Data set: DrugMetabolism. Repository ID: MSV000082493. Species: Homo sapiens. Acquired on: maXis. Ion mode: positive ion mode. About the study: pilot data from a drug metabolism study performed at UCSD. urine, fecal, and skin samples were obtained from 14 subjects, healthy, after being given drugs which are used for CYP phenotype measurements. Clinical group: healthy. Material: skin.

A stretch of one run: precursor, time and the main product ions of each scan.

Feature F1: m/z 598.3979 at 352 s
81.0627 1
87.0356 1
111.1149 2
145.0771 2
161.1302 1
162.9068 2
177.1086 2
188.1136 2
215.1403 1
221.1356 2
225.1285 1
232.0822 1
283.1932 1
336.2556 1
337.1040 2
357.1546 2
379.3512 2
392.1944 1
400.1422 1
423.3655 4
439.3077 1
461.7427 1
465.2545 2
512.4205 1
514.3251 2
552.4584 1
558.0112 2
561.8157 1
569.3353 2
582.3627 1
595.4051 2
595.4572 2
595.9316 2
596.3619 1
598.3996 100

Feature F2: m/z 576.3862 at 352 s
97.0985 4
133.0853 4
141.1593 2
153.0899 3
155.0955 2
157.1073 3
185.1545 4
207.1826 3
255.1523 4
261.1066 7
262.1172 3
277.0608 2
279.1235 2
279.2357 4
281.2417 3
299.2606 8
322.1682 2
336.7456 3
337.1053 11
353.7266 2
365.1362 5
425.3476 3
439.2821 3
439.3599 2
443.3426 2
477.4374 2
525.4525 2
556.4439 3
565.9033 3
573.4006 3
573.4881 3
574.1966 3
574.2969 4
574.3784 4
574.4173 6
576.3868 100

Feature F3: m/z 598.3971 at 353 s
89.0535 5
97.0961 6
108.0860 7
118.0739 6
139.0702 7
139.0910 9
144.0501 8
151.0665 5
162.9032 16
174.1136 7
179.1061 6
180.9734 6
199.1275 6
206.1362 6
210.1201 9
251.1289 5
275.1409 5
282.1687 5
298.2518 5
311.3037 8
353.1825 7
359.9586 5
409.3273 5
423.3549 5
505.2430 6
507.3729 6
531.9396 5
558.0105 8
575.2820 7
595.3968 7
595.4488 12
595.6099 9
595.6480 7
596.0710 5
596.4658 15
598.3989 100

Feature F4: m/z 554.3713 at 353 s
89.0608 4
99.0736 5
139.1452 3
177.1150 5
179.0610 3
181.1199 3
225.1619 2
249.1461 2
270.9566 3
277.2111 10
278.2194 3
279.2637 3
287.2577 3
295.2263 7
296.2312 5
332.1055 3
411.3051 3
471.3673 4
472.3722 4
490.3778 3
517.7955 4
525.2883 3
534.4390 3
539.4929 3
543.8840 3
550.5106 3
550.6273 9
551.3212 5
551.4081 9
551.4589 2
551.6338 84
551.8964 2
552.4076 3
552.6336 14
552.6913 3
554.3723 100

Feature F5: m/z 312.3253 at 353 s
85.0964 3
116.1038 1
122.1004 2
131.9724 1
135.0385 7
136.0454 3
139.9858 2
149.0571 14
161.0969 18
162.0994 1
162.9860 2
177.0512 4
177.0831 2
177.1594 2
181.0876 3
190.0565 2
191.1831 3
193.0905 3
195.1384 2
202.1246 1
203.0245 2
203.1798 1
205.9553 2
213.1600 2
232.1775 1
255.0976 2
270.1584 1
273.2191 3
280.6900 2
284.2095 1
289.1270 2
293.2822 2
294.1797 1
302.6967 2
310.3478 2
312.3271 100

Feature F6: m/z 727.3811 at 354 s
117.0871 2
175.1322 5
186.1242 5
337.1050 100
338.1084 18
339.1092 3
413.2757 2
724.4684 9
724.9671 14
725.4783 6

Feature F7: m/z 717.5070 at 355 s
81.0259 10
99.0757 27
115.0677 10
117.0875 61
157.1018 17
175.1307 49
176.1344 10
186.1235 100
215.1424 96
233.1724 22
243.1531 16
244.1663 75
272.1780 12
273.1881 60
274.1880 10
291.2150 19
302.2088 42
313.1983 12
331.2306 37
371.2391 12
389.2509 45
390.2691 10
445.2832 11
447.2962 34
505.3394 35
506.3414 9
563.3779 34
564.3731 14
621.4152 32
622.4238 14
677.4436 9
679.4581 44
714.4746 13
715.4911 23
715.5269 32
717.5162 57

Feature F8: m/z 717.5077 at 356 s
81.0263 39
87.0383 27
99.0771 23
101.0909 10
115.0714 32
117.0866 75
157.1179 33
173.1092 11
175.1321 54
185.1141 33
186.1229 100
206.1384 14
214.1366 34
215.1463 56
233.1732 21
243.1543 9
244.1648 60
273.1903 26
302.2012 19
302.7027 14
313.1930 10
331.2284 24
389.2529 21
445.2776 12
447.2895 30
448.3036 11
505.3366 41
506.3392 17
545.3688 10
561.3559 12
563.3796 24
621.4205 26
622.4211 9
679.4669 16
715.5257 18
717.5106 27

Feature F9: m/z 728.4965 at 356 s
99.0796 1
108.0823 1
117.0839 2
157.1108 1
173.1144 1
175.1314 3
177.1183 1
186.1235 1
233.1758 1
244.1659 1
279.8787 1
291.2173 1
302.2156 1
337.1071 5
338.1019 1
365.1354 2
389.2482 1
415.3591 2
447.2924 2
487.6908 1
505.3377 2
506.3465 1
563.3774 1
621.4204 1
622.4250 1
724.9593 3
725.3915 1
725.4795 6
725.6030 1
726.0151 2
726.2663 1
726.3613 1
726.4457 1
726.5272 2
726.9857 1
728.4973 100

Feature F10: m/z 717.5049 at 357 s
81.0252 30
99.0789 18
101.0930 19
115.0723 16
117.0870 41
157.1019 29
157.1198 27
175.1306 52
185.1145 35
186.1220 99
206.1402 15
214.1380 39
215.1441 71
233.1722 24
244.1639 100
264.1826 15
272.1756 17
273.1871 51
302.2069 27
302.7100 19
331.2272 21
360.2487 18
389.2503 33
446.2876 14
447.2953 43
448.2928 19
503.3260 29
505.3300 39
506.3460 17
561.3600 26
563.3799 53
621.4211 39
677.4543 15
679.4597 27
680.4603 15
715.5211 25

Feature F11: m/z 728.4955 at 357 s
108.0824 2
115.0705 2
131.0877 1
135.0945 1
137.1037 3
176.7912 1
186.1219 4
195.1486 1
215.1499 2
221.1401 1
233.1771 3
265.1464 1
275.2029 1
313.1931 1
337.1069 1
339.1212 1
389.2452 1
447.2885 2
485.3383 1
505.3362 1
563.3744 1
679.4363 1
685.4310 1
691.4185 1
724.4635 1
724.5373 1
724.9648 3
725.4026 1
725.4674 4
725.5536 2
725.8205 1
725.9937 1
726.4746 1
728.4991 100

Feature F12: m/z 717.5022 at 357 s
81.0265 34
99.0761 52
101.0928 35
115.0732 59
117.0869 86
137.1044 38
157.1023 64
175.1308 76
185.1129 49
186.1216 75
206.1390 22
214.1360 58
215.1447 100
233.1727 52
244.1643 65
255.1537 19
273.1871 79
291.2221 20
302.2091 26
302.7054 25
313.1992 37
331.2126 43
387.2325 46
389.2590 39
445.2747 41
447.2895 60
503.3204 30
505.3328 32
506.3477 39
563.3766 44
619.4005 25
621.4162 51
679.4637 29
713.9721 88
714.4840 46
715.5246 37

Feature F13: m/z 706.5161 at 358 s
87.0384 12
99.0765 19
101.0905 14
108.0821 52
115.0728 44
117.0880 72
137.1036 47
145.0759 9
166.1254 39
175.1313 76
176.1401 10
195.1454 20
204.1509 39
224.1676 10
233.1735 68
234.1748 10
267.1161 8
291.2143 39
309.2198 11
320.2342 24
320.7401 11
365.1364 100
366.1405 23
367.2657 12
407.3016 11
483.3427 8
483.3785 12
484.3559 11
702.4467 15
702.8084 10
702.9586 20
703.4509 26
703.5261 19
703.9461 12
704.4479 9
704.5389 12

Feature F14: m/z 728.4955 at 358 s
99.0760 2
115.0699 2
117.0864 6
137.1021 4
157.1227 2
166.1281 4
175.1303 4
186.1270 2
215.1376 2
233.1738 2
244.1701 2
253.8418 2
272.1810 2
279.1910 2
302.2050 2
331.2080 2
337.1010 7
337.9088 2
365.1320 2
371.2423 2
389.2448 2
389.9800 2
405.2806 1
448.2944 2
621.4143 3
724.9530 3
725.4900 3
725.5789 2
726.1383 2
726.5428 3
726.9795 5
728.4973 100

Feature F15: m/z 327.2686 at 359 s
85.0958 6
109.0956 12
110.0980 7
115.9622 10
117.0662 8
121.0968 12
131.0833 7
139.9864 8
150.1365 7
157.0973 7
161.0736 8
175.1113 8
177.1596 6
186.2238 8
187.1426 6
199.1436 7
201.1639 13
203.1380 6
217.1615 6
219.1955 6
222.8619 6
236.8998 9
241.1938 14
243.1599 6
251.2393 6
261.8969 10
263.8877 10
269.1363 20
279.8847 6
291.1978 8
309.0018 10
309.2610 7
310.2125 6
325.1964 100
325.2917 6
327.2697 24

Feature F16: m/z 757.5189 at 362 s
97.0557 2
108.0835 2
115.0691 4
117.0891 3
159.1290 1
166.1253 2
175.1271 3
183.1003 2
186.1244 2
221.1326 2
233.1565 2
266.2558 2
278.2140 2
302.7149 2
360.7405 1
361.2519 2
365.1411 2
511.2368 2
511.4059 2
525.3452 2
566.0717 2
578.6817 2
591.4598 2
621.4229 2
680.4575 2
744.4781 2
747.5566 2
753.9917 2
754.5396 2
754.5890 2
754.9910 2
755.0451 4
755.4535 2
755.5630 7
755.6122 7
757.5201 100

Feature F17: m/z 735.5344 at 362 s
87.0413 44
99.0758 40
108.0808 76
115.0715 33
117.0883 100
137.1032 81
157.1196 51
166.1279 30
175.1295 69
204.1552 41
215.1642 18
231.1656 18
233.1730 52
234.1910 17
247.8333 39
262.1952 56
283.2650 18
320.2343 22
325.2207 18
337.1067 28
351.7262 18
409.2663 36
421.2402 23
438.2907 32
447.2973 22
467.3142 24
467.8093 30
496.3222 17
525.3453 22
554.3814 19
555.8967 18
583.8900 23
732.4755 18
732.5307 47
733.4822 19
733.5379 42

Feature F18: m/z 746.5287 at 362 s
81.0257 19
87.0386 9
99.0762 26
115.0717 15
117.0871 36
157.1011 38
157.1178 22
175.1302 49
185.1157 9
186.1208 36
214.1361 9
215.1460 53
233.1750 33
244.1659 25
272.1757 16
273.1877 63
302.2102 18
302.7057 14
313.1907 11
331.2234 9
338.1082 8
351.2379 8
387.2424 9
389.2483 11
447.2911 17
505.3276 17
563.3693 9
564.3768 13
621.4123 16
622.4227 11
689.5001 8
736.4876 9
743.2052 9
743.4844 10
744.5651 11
744.8418 100

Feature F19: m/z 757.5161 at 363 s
85.0582 1
87.0416 1
99.0747 1
101.0923 1
123.0637 1
175.1313 3
206.1333 1
215.1465 2
244.1662 2
273.6941 1
277.2097 1
306.2035 1
337.1100 1
365.1330 1
381.2841 1
421.9590 1
427.3033 1
445.2370 2
447.8315 1
503.3175 1
559.5032 1
560.5006 1
591.4200 1
621.4269 1
658.4580 1
680.4677 1
726.2091 1
735.7584 1
754.4233 1
754.4880 1
754.5223 2
754.5964 1
755.0416 4
755.5411 3
755.6002 6
757.5166 100

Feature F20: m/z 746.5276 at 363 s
81.0268 11
99.0748 20
115.0729 13
117.0874 38
157.1022 14
157.1201 19
175.1304 32
185.1161 11
186.1216 40
214.1353 9
215.1442 30
233.1751 9
235.1590 10
243.1585 8
244.1634 29
273.1873 33
291.2184 7
302.2105 30
313.2089 9
331.2133 12
331.7283 9
389.2504 18
445.2744 18
447.2888 19
448.3010 8
505.3367 31
506.3401 10
561.3608 13
563.3683 16
621.4281 19
679.4755 13
735.4862 12
737.5035 12
738.5054 8
744.8445 100
746.5167 9

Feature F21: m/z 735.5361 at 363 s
99.0764 34
101.0905 26
108.0805 40
115.0699 24
116.0760 10
117.0876 37
137.1034 34
157.1207 40
166.1255 24
175.1311 100
195.1496 11
204.1551 21
215.1453 12
233.1733 59
247.8341 17
248.1621 8
253.1856 13
262.1953 40
291.2164 42
291.7149 9
309.2367 8
320.2431 10
349.2612 16
367.2690 8
380.7470 10
407.2971 17
409.2713 9
438.2867 20
438.7907 8
483.3471 19
496.3331 8
525.3448 7
574.8983 8
690.4886 10
733.4580 15
733.5392 15

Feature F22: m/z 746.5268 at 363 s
81.0263 20
99.0764 22
101.0964 22
115.0711 23
117.0872 62
157.1018 28
157.1209 36
175.1324 46
185.1180 14
186.1219 80
206.1392 19
215.1431 88
233.1727 27
243.1566 18
244.1655 100
273.1874 81
291.2192 14
302.2059 67
331.2252 31
331.7323 21
360.2472 21
389.2515 44
447.2960 31
448.2926 15
503.3177 18
505.3337 28
561.3632 15
563.3788 27
619.3984 15
621.4199 34
622.4240 15
679.4606 24
737.5037 15
738.5065 15
743.5218 14
744.8499 80

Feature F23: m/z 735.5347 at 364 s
99.0764 28
108.0824 47
115.0710 27
116.0754 9
117.0865 65
137.1016 32
157.1202 18
159.1355 16
166.1245 30
167.1268 8
173.1167 14
175.1317 100
176.1307 9
195.1472 8
196.1531 7
204.1524 53
233.1724 84
247.8300 9
251.1801 8
262.1967 30
291.2162 27
309.2299 10
320.7306 8
349.2651 9
367.2659 10
380.2354 10
407.3021 9
409.7621 8
421.2329 11
425.3009 9
438.2914 11
438.7867 12
525.3522 13
541.3947 8
733.4619 9
733.5105 8

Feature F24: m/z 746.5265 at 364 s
81.0251 26
99.0766 23
101.0920 22
115.0701 17
117.0877 72
157.1008 34
157.1200 24
159.1339 15
175.1310 49
185.1141 30
186.1254 40
214.1361 15
215.1440 100
233.1749 36
244.1660 76
273.1851 68
302.2054 28
331.2280 24
387.2327 18
389.2505 19
445.2767 17
447.2907 57
448.2951 14
505.3357 52
506.3460 13
563.3749 46
621.4148 26
622.4198 16
661.4474 14
679.4617 32
737.5026 27
738.5062 15
742.9913 21
743.4998 20
744.8421 79
746.5211 15

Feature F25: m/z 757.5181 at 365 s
81.0272 1
99.0747 1
108.0832 1
117.0856 2
175.1291 1
186.1136 1
196.1591 1
215.1422 1
233.1722 1
244.1644 1
273.1916 1
291.2216 1
302.2058 1
305.8701 1
312.2915 1
337.1062 3
365.1346 1
445.2282 2
445.3013 1
447.2895 1
505.3278 1
563.3749 1
570.2591 1
621.4084 1
679.4928 1
719.4792 1
746.4640 1
753.5295 1
754.4998 1
754.5502 1
754.6102 1
755.0410 2
755.4517 1
755.5789 3
755.9982 1
757.5171 100

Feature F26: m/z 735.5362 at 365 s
87.0382 12
99.0751 34
101.0907 23
108.0823 64
115.0707 36
117.0870 95
137.1034 55
157.1194 36
158.1205 8
159.1343 8
166.1246 17
173.1167 13
175.1305 94
176.1333 8
186.1256 11
195.1477 20
204.1537 49
215.1439 11
233.1742 100
234.1729 16
251.1868 14
262.1949 44
267.1814 17
291.2154 44
291.7190 13
320.2383 11
320.7397 9
349.2565 19
351.2295 13
380.7514 13
425.3107 16
467.8094 9
483.3533 10
541.4010 13
583.4046 10
733.4642 9

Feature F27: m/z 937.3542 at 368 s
147.1012 6
173.0761 7
177.0349 6
181.1244 5
205.1514 7
240.1210 8
254.2031 6
271.2541 7
317.0481 5
363.2876 8
373.1894 5
380.1653 7
434.2439 5
443.2517 5
479.3265 7
481.0930 5
485.1961 8
495.3202 5
521.4276 5
534.1656 6
569.3160 5
618.5056 6
619.5052 6
652.1384 6
854.6043 7
875.3345 5
880.2624 11
890.2097 6
892.1974 7
895.5491 9
933.2162 9
933.6582 6
934.6544 5
935.4004 5
935.6097 7
937.3546 100

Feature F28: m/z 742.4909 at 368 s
99.0758 5
101.0908 7
117.0877 5
133.0965 9
157.1215 17
175.1360 5
186.1217 6
204.1521 5
215.1456 14
261.2219 8
291.2170 9
299.0631 5
301.1904 6
302.2027 8
331.2008 5
341.1992 6
375.0787 5
387.2407 5
429.3760 7
430.2922 5
445.2812 7
506.3265 7
542.3989 7
563.3774 12
677.4492 5
679.4215 6
719.9979 6
721.0636 5
724.6206 5
739.5061 5
739.5833 11
740.0139 10
740.5724 7
742.4968 100

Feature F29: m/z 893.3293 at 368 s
175.1385 3
194.0812 3
221.1374 4
228.0264 3
233.0752 4
251.1434 3
277.1473 3
283.2679 5
284.2818 4
306.2038 3
309.2809 3
350.2044 4
352.1680 3
365.1417 4
372.1863 4
400.2686 3
411.2195 4
469.2181 4
471.2738 3
471.3180 9
515.3013 4
525.8569 3
547.3562 3
550.3922 3
554.3804 4
599.3837 4
612.9123 3
628.2997 3
673.4210 3
748.5878 3
839.8711 3
888.9229 3
890.3719 4
890.6414 5
891.3421 3
893.3304 100

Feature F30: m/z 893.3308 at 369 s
116.0778 3
157.1199 3
170.0920 3
175.1384 4
234.1726 4
249.1316 4
273.1841 4
283.2522 3
309.2890 3
311.1417 3
337.0995 5
351.2253 3
351.2436 3
355.0521 3
357.0659 4
371.1110 4
372.6888 3
415.0475 3
441.2993 5
448.2750 3
471.3138 9
472.3096 5
476.9637 3
581.2701 3
585.9409 3
889.2643 4
889.5768 4
890.2372 5
890.3670 5
890.4451 4
890.5775 3
891.1844 4
891.4072 3
891.5478 4
891.5908 4
893.3284 100
